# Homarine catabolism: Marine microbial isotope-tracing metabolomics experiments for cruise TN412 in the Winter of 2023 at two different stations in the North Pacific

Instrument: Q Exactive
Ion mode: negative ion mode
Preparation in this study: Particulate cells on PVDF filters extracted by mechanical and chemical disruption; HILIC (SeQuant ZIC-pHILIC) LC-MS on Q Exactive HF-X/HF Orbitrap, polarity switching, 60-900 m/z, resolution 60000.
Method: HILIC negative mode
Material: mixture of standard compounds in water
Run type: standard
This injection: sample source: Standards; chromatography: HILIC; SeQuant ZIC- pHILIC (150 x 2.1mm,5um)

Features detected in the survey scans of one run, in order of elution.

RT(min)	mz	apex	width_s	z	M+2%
18.92	174.941	3.2e4	7	-	-
18.92	297.908	2.8e4	7	-	-
18.93	348.881	3.9e4	11	-	-
18.95	61.017	1.9e5	11	-	-
18.95	96.969	4.8e4	13	-	-
18.95	71.013	4.6e4	71	-	-
18.95	215.009	3.3e4	7	-	-
18.97	230.955	4.4e4	31	-	-
18.97	173.977	3.8e4	11	-	-
18.97	97.040	2.9e4	4	-	-
18.98	136.978	2.8e4	6	-	-
19.00	78.958	5.4e4	4	-	-
19.00	157.011	4.5e4	54	-	-
19.00	187.958	3.7e4	7	-	-
19.01	112.984	3.3e4	14	-	-
19.01	123.941	2.4e4	18	-	-
19.01	256.236	2.3e4	7	-	-
19.03	249.971	5.9e4	43	-	-
19.03	250.963	3.3e4	13	-	-
19.04	61.008	3.3e4	8	-	-
19.06	101.060	1.4e5	74	-	-
19.06	211.278	3.4e4	8	-	-
19.07	61.017	1.4e5	10	-	-
19.07	226.418	6.2e4	14	-	-
19.07	118.926	5.0e4	16	-	-
19.09	68.013	1.9e5	9	-	-
19.09	92.024	1.4e5	11	-	-
19.09	145.051	9.6e4	12	-	-
19.09	148.051	8.3e4	9	-	-
19.09	123.055	7.6e4	7	-	-
19.09	110.035	5.8e4	17	-	-
19.09	61.005	5.1e4	6	-	-
19.09	162.067	4.7e4	6	-	-
19.09	99.925	4.2e4	10	-	-
19.09	143.071	3.3e4	12	-	-
19.11	260.861	1.4e5	11	-	-
19.11	197.921	5.1e4	13	-	-
19.11	240.896	4.1e4	7	-	-
19.12	167.927	7.7e4	14	-	-
19.12	260.874	5.2e4	11	-	-
19.12	61.027	3.8e4	8	-	-
19.14	61.001	1.7e5	10	-	-
19.14	318.852	8.2e4	11	-	-
19.14	95.024	7.8e4	29	-	-
19.14	147.067	5.8e4	8	-	-
19.14	278.872	5.7e4	10	-	-
19.14	131.035	5.5e4	8	-	-
19.14	226.917	5.1e4	12	-	-
19.14	139.432	4.2e4	7	-	-
19.14	97.040	4.0e4	7	-	-
19.14	96.008	3.9e4	23	-	-
19.14	111.019	3.8e4	6	-	-
19.15	78.958	1.9e5	12	-	-
19.15	196.922	9.6e4	11	-	-
19.15	225.918	7.9e4	14	-	-
19.15	159.067	4.1e4	12	-	-
19.15	245.908	3.8e4	12	-	-
19.15	283.630	3.7e4	7	-	-
19.15	121.040	3.3e4	7	-	-
19.17	249.877	3.3e4	7	-	-
19.18	145.123	2.8e4	6	-	-
19.20	214.080	1.3e5	20	-	-
19.21	300.854	6.0e4	16	-	-
19.21	257.948	4.4e4	14	-	-
19.21	194.970	3.7e4	25	-	-
19.21	197.423	3.1e4	13	-	-
19.24	61.027	7.1e4	39	-	-
19.26	99.925	4.8e4	42	-	-
19.28	95.979	3.9e4	20	-	-
19.29	212.876	3.0e4	25	-	-
19.31	169.098	3.1e4	14	-	-
19.31	254.924	2.7e4	14	-	-
19.32	92.024	1.9e5	6	-	-
19.32	105.045	1.8e5	7	-	-
19.32	120.056	1.7e5	6	-	-
19.32	136.051	1.6e5	7	-	-
19.32	131.035	1.4e5	7	-	-
19.32	122.035	1.3e5	7	-	-
19.32	134.035	1.2e5	9	-	-
19.32	163.062	1.1e5	7	-	-
19.32	107.024	1.0e5	6	-	-
19.32	150.066	8.8e4	7	-	-
19.32	220.938	6.1e4	11	-	-
19.32	256.922	3.4e4	54	-	-
19.32	143.071	2.6e4	9	-	-
19.32	96.976	2.3e4	9	-	-
19.34	121.051	1.1e5	6	-	-
19.34	82.029	9.7e4	7	-	-
19.34	97.040	4.2e4	7	-	-
19.34	61.010	3.2e4	11	-	-
19.35	61.036	7.4e4	20	-	-
19.37	215.009	3.5e4	7	-	-
19.37	72.008	3.3e4	10	-	-
19.38	141.001	8.1e4	14	-	-
19.38	151.039	4.3e4	65	-	-
19.38	102.055	3.0e4	10	-	-
19.40	313.397	3.1e4	7	-	-
19.42	61.017	1.5e5	5	-	-
19.45	61.017	1.7e5	8	-	-
19.45	131.082	8.3e4	23	-	-
19.45	82.040	7.1e4	11	-	-
19.45	237.124	3.2e4	6	-	-
19.46	103.998	2.6e4	8	-	-
19.48	136.051	9.6e4	5	-	-
19.48	107.043	3.3e4	5	-	-
19.48	121.040	3.3e4	6	-	-
19.48	136.978	2.9e4	15	-	-
19.48	250.963	2.8e4	16	-	-
19.49	158.963	3.9e4	20	-	-
19.49	80.916	2.8e4	13	-	-
19.51	61.005	5.4e4	9	-	-
19.52	256.236	3.1e4	13	-	-
19.54	118.008	3.1e4	18	-	-
19.56	263.912	3.8e4	14	-	-
19.56	221.938	3.4e4	12	-	-
19.56	228.070	2.7e4	10	-	-
19.56	139.937	2.5e4	6	-	-
19.57	337.906	3.6e4	60	-	-
19.57	243.434	3.2e4	6	-	-
19.59	61.027	7.6e4	24	-	-
19.60	61.001	1.6e5	10	-	-
19.60	254.924	3.3e4	6	-	-
19.62	211.278	3.2e4	10	-	-
19.63	143.107	1.4e5	66	-	-
19.65	242.933	4.8e4	27	-	-
19.65	118.926	3.9e4	30	-	-
19.65	208.949	3.6e4	32	-	-
19.65	80.916	3.0e4	8	-	-
19.66	92.024	1.4e5	7	-	-
19.66	120.056	8.2e4	15	-	-
19.66	82.029	7.6e4	7	-	-
19.66	105.045	5.8e4	18	-	-
19.66	93.008	5.4e4	21	-	-
19.66	118.040	4.9e4	7	-	-
19.66	121.051	4.9e4	7	-	-
19.66	150.067	4.5e4	6	-	-
19.66	96.008	3.5e4	13	-	-
19.66	112.984	2.9e4	22	-	-
19.68	221.445	4.2e4	28	-	-
19.69	243.932	3.8e4	16	-	-
19.69	256.236	2.6e4	14	-	-
19.71	141.001	8.7e4	21	-	-
19.71	102.055	3.2e4	33	-	-
19.73	61.027	5.4e4	14	-	-
19.73	312.897	5.3e4	22	-	-
19.73	158.963	3.2e4	15	-	-
19.74	129.091	1.1e5	300	-	-
19.74	212.132	4.4e4	60	-	-
19.74	288.958	3.8e4	39	-	-
19.74	250.963	3.1e4	10	-	-
19.74	302.922	3.0e4	4	-	-
19.74	207.953	2.9e4	4	-	-
19.76	213.074	1.6e5	9	-	-
19.76	166.952	2.8e4	12	-	-
19.79	107.035	1.9e5	9	-	-
19.79	68.013	1.5e5	7	-	-
19.79	82.029	8.7e4	5	-	-
19.79	110.035	7.5e4	7	-	-
19.79	95.024	5.4e4	7	-	-
19.79	107.024	5.1e4	18	-	-
19.79	108.019	4.2e4	7	-	-
19.79	264.911	3.9e4	17	-	-
19.79	124.051	3.7e4	7	-	-
19.79	125.035	3.5e4	7	-	-
19.79	146.024	3.4e4	31	-	-
19.79	162.067	2.4e4	9	-	-
19.80	192.963	3.8e4	16	-	-
19.80	254.425	3.2e4	13	-	-
19.82	158.925	6.4e4	9	-	-
19.82	188.459	2.9e4	11	-	-
19.82	272.924	2.6e4	15	-	-
19.82	118.941	2.6e4	11	-	-
19.83	121.051	6.6e4	7	-	-
19.83	178.915	5.5e4	16	-	-
19.83	150.067	4.5e4	7	-	-
19.83	207.948	4.3e4	14	-	-
19.83	221.439	3.7e4	13	-	-
19.83	199.170	3.2e4	11	-	-
19.83	100.039	2.2e4	7	-	-
19.85	221.943	4.2e4	28	-	-
19.85	194.970	3.8e4	27	-	-
19.85	135.035	2.4e4	7	-	-
19.87	148.112	4.5e4	121	-	-
19.87	174.974	3.7e4	60	-	-
19.87	80.916	2.8e4	14	-	-
19.87	313.397	2.4e4	10	-	-
19.88	300.924	4.7e4	63	-	-
19.88	238.949	3.1e4	19	-	-
19.90	230.955	3.8e4	39	-	-
19.91	211.278	2.4e4	8	-	-
19.93	95.979	3.7e4	17	-	-
19.93	137.035	2.5e4	4	-	-
19.94	61.027	6.9e4	17	-	-
19.94	174.940	4.1e4	20	-	-
19.94	221.937	4.1e4	36	-	-
19.94	114.019	2.5e4	7	-	-
19.96	192.976	2.6e4	12	-	-
19.97	215.009	3.2e4	7	-	-
19.97	136.978	2.7e4	8	-	-
19.99	257.948	4.1e4	34	-	-
19.99	226.897	2.9e4	23	-	-
20.00	91.029	1.4e5	4	-	-
20.00	255.923	6.1e4	24	-	-
20.00	94.029	3.3e4	7	-	-
20.00	180.958	2.4e4	11	-	-
20.04	61.002	1.6e5	6	-	-
20.04	194.906	4.6e4	70	-	-
20.04	244.925	2.6e4	10	-	-
20.05	207.953	3.5e4	22	-	-
20.07	188.459	3.8e4	10	-	-
20.07	251.922	3.7e4	14	-	-
20.07	316.903	2.7e4	7	-	-
20.08	220.938	5.8e4	8	-	-
20.10	87.044	1.8e5	90	-	-
20.10	61.027	7.4e4	27	-	-
20.10	256.424	5.4e4	32	-	-
20.10	90.009	4.3e4	11	-	-
20.10	313.397	3.8e4	10	-	-
20.10	145.973	3.5e4	18	-	-
20.10	99.925	3.3e4	15	-	-
20.10	134.960	3.0e4	6	-	-
20.11	132.056	7.3e4	6	-	-
20.13	107.035	1.9e5	6	-	-
20.13	92.024	1.0e5	8	-	-
20.13	145.051	9.4e4	5	-	-
20.13	136.051	8.4e4	6	-	-
20.13	120.056	6.5e4	19	-	-
20.13	122.035	6.4e4	5	-	-
20.13	221.445	4.9e4	44	-	-
20.13	118.040	4.3e4	5	-	-
20.13	95.024	4.2e4	7	-	-
20.13	137.035	3.6e4	8	-	-
20.13	283.630	3.6e4	57	-	-
20.13	82.040	3.3e4	7	-	-
20.16	243.434	5.4e4	10	-	-
20.19	148.112	3.9e4	73	-	-
20.19	257.948	3.4e4	9	-	-
20.19	243.932	3.3e4	7	-	-
20.19	112.984	3.1e4	15	-	-
20.19	99.008	2.2e4	7	-	-
20.21	87.019	2.9e4	18	-	-
20.22	274.945	4.1e4	41	-	-
20.22	118.008	3.5e4	53	-	-
20.22	264.413	2.8e4	10	-	-
20.25	95.979	4.7e4	58	-	-
20.27	263.912	5.1e4	39	-	-
20.27	221.439	4.0e4	33	-	-
20.28	312.897	4.8e4	19	-	-
20.28	211.278	3.2e4	26	-	-
20.30	61.006	5.2e4	8	-	-
20.30	146.972	2.1e4	7	-	-
20.32	145.051	6.8e4	9	-	-
20.32	148.051	5.1e4	9	-	-
20.32	121.051	4.3e4	9	-	-
20.33	310.898	6.7e4	29	-	-
20.33	212.017	5.0e4	132	-	-
20.33	230.955	4.2e4	32	-	-
20.33	313.896	3.1e4	9	-	-
20.33	212.876	2.9e4	29	-	-
20.33	150.959	2.6e4	9	-	-
20.35	173.977	4.3e4	68	-	-
20.35	258.944	4.0e4	66	-	-
20.36	61.027	6.9e4	9	-	-
20.36	157.011	3.8e4	65	-	-
20.36	208.949	3.8e4	12	-	-
20.36	238.949	3.3e4	7	-	-
20.36	145.122	3.0e4	7	-	-
20.36	133.032	2.9e4	13	-	-
20.36	136.978	2.9e4	7	-	-
20.38	288.958	4.7e4	58	-	-
20.38	163.062	4.6e4	12	-	-
20.38	257.948	4.1e4	17	-	-
20.38	192.963	3.5e4	35	-	-
20.38	226.895	2.8e4	17	-	-
20.39	214.080	1.4e5	73	-	-
20.39	312.398	5.9e4	61	-	-
20.39	180.958	2.8e4	16	-	-
20.41	101.060	1.3e5	20	-	-
20.41	243.933	4.0e4	17	-	-
20.44	174.941	2.8e4	12	-	-
20.44	72.008	2.5e4	8	-	-
20.46	61.002	1.3e5	7	-	-
20.46	122.034	4.6e4	9	-	-
20.46	134.960	2.8e4	9	-	-
20.46	111.936	2.3e4	12	-	-
20.47	300.924	4.9e4	6	-	-
20.47	250.922	3.3e4	22	-	-
20.47	199.170	3.1e4	14	-	-
20.47	274.945	2.9e4	9	-	-
20.47	296.909	2.7e4	9	-	-
20.47	391.866	2.4e4	6	-	-
20.49	143.070	3.0e4	16	-	-
20.49	102.027	2.9e4	6	-	-
20.53	148.961	1.6e5	110	-	-
20.53	163.062	9.7e4	6	-	-
20.53	81.045	8.6e4	7	-	-
20.53	82.040	5.6e4	10	-	-
20.53	120.971	4.9e4	36	-	-
20.53	254.425	4.2e4	43	-	-
20.53	125.035	3.6e4	7	-	-
20.55	132.056	1.9e5	4	-	-
20.55	100.985	1.6e5	5	-	-
20.55	68.013	1.6e5	6	-	-
20.55	145.051	1.6e5	4	-	-
20.55	148.051	1.4e5	6	-	-
20.55	92.024	1.3e5	4	-	-
20.55	180.958	1.3e5	7	-	-
20.55	120.056	1.3e5	7	-	-
20.55	134.035	1.2e5	5	-	-
20.55	105.045	1.2e5	4	-	-
20.55	95.024	1.1e5	6	-	-
20.55	121.051	8.6e4	7	-	-
20.55	150.067	8.6e4	5	-	-
20.55	171.067	8.3e4	5	-	-
20.55	93.008	6.9e4	6	-	-
20.55	249.971	6.3e4	8	-	-
20.55	110.035	5.9e4	7	-	-
20.55	99.925	5.5e4	15	-	-
20.55	97.040	5.1e4	12	-	-
20.55	238.949	4.2e4	16	-	-
20.55	115.003	3.7e4	10	-	-
20.55	114.019	3.0e4	7	-	-
20.56	146.024	4.1e4	62	-	-
20.58	141.001	9.2e4	92	-	-
20.58	207.953	3.3e4	7	-	-
20.61	214.080	1.4e5	93	-	-
20.61	187.958	4.8e4	72	-	-
20.61	318.887	4.3e4	7	-	-
20.63	221.445	3.4e4	5	-	-
20.64	254.924	4.7e4	15	-	-
20.64	230.967	4.5e4	33	-	-
20.67	221.943	4.1e4	11	-	-
20.67	230.955	3.9e4	12	-	-
20.70	250.963	3.7e4	24	-	-
20.70	194.969	3.1e4	31	-	-
20.72	221.439	4.2e4	15	-	-
20.72	96.008	3.0e4	13	-	-
20.74	61.027	8.2e4	30	-	-
20.74	61.036	7.5e4	26	-	-
20.74	84.008	6.1e4	21	-	-
20.74	111.936	5.1e4	8	-	-
20.74	133.051	5.0e4	21	-	-
20.74	169.098	3.7e4	13	-	-
20.74	221.937	3.4e4	15	-	-
20.74	257.948	3.4e4	13	-	-
20.74	228.070	3.3e4	13	-	-
20.74	238.892	2.4e4	11	-	-
20.75	263.912	6.7e4	7	-	-
20.75	340.892	3.2e4	9	-	-
20.77	82.029	1.9e5	4	-	-
20.77	136.051	1.9e5	5	-	-
20.77	148.051	1.8e5	7	-	-
20.77	145.051	1.7e5	6	-	-
20.77	95.024	1.5e5	7	-	-
20.77	122.035	1.5e5	5	-	-
20.77	81.045	1.5e5	5	-	-
20.77	86.024	1.4e5	4	-	-
20.77	120.056	1.3e5	7	-	-
20.77	107.024	1.3e5	7	-	-
20.77	134.035	1.3e5	5	-	-
20.77	150.066	1.3e5	6	-	-
20.77	110.035	1.2e5	7	-	-
20.77	163.062	1.2e5	7	-	-
20.77	82.040	1.1e5	7	-	-
20.77	121.051	1.1e5	9	-	-
20.77	131.035	1.0e5	10	-	-
20.77	123.055	8.8e4	8	-	-
20.77	130.040	8.7e4	13	-	-
20.77	124.051	8.4e4	10	-	-
20.77	90.009	8.3e4	10	-	-
20.77	175.062	7.6e4	7	-	-
20.77	125.035	7.5e4	6	-	-
20.77	159.067	6.9e4	9	-	-
20.77	97.040	6.5e4	7	-	-
20.77	149.046	6.1e4	8	-	-
20.77	93.008	5.9e4	12	-	-
20.77	162.067	5.7e4	9	-	-
20.77	94.029	5.1e4	6	-	-
20.77	157.051	5.0e4	21	-	-
20.77	114.019	4.5e4	8	-	-
20.77	145.973	4.4e4	8	-	-
20.77	116.024	4.0e4	8	-	-
20.77	102.055	3.8e4	50	-	-
20.77	161.046	3.7e4	7	-	-
20.77	211.278	3.2e4	16	-	-
20.77	100.039	2.8e4	10	-	-
20.78	221.445	4.2e4	7	-	-
20.78	112.985	3.5e4	20	-	-
20.78	166.952	3.4e4	10	-	-
20.78	134.960	2.9e4	11	-	-
20.78	99.925	2.7e4	7	-	-
20.78	136.979	2.5e4	8	-	-
20.80	353.882	2.9e4	11	-	-
20.81	208.449	4.0e4	8	-	-
20.83	313.397	3.3e4	9	-	-
20.84	61.002	1.9e5	7	-	-
20.84	318.887	4.2e4	7	-	-
20.84	222.438	3.3e4	7	-	-
20.86	257.423	3.1e4	10	-	-
20.88	151.039	3.9e4	35	-	-
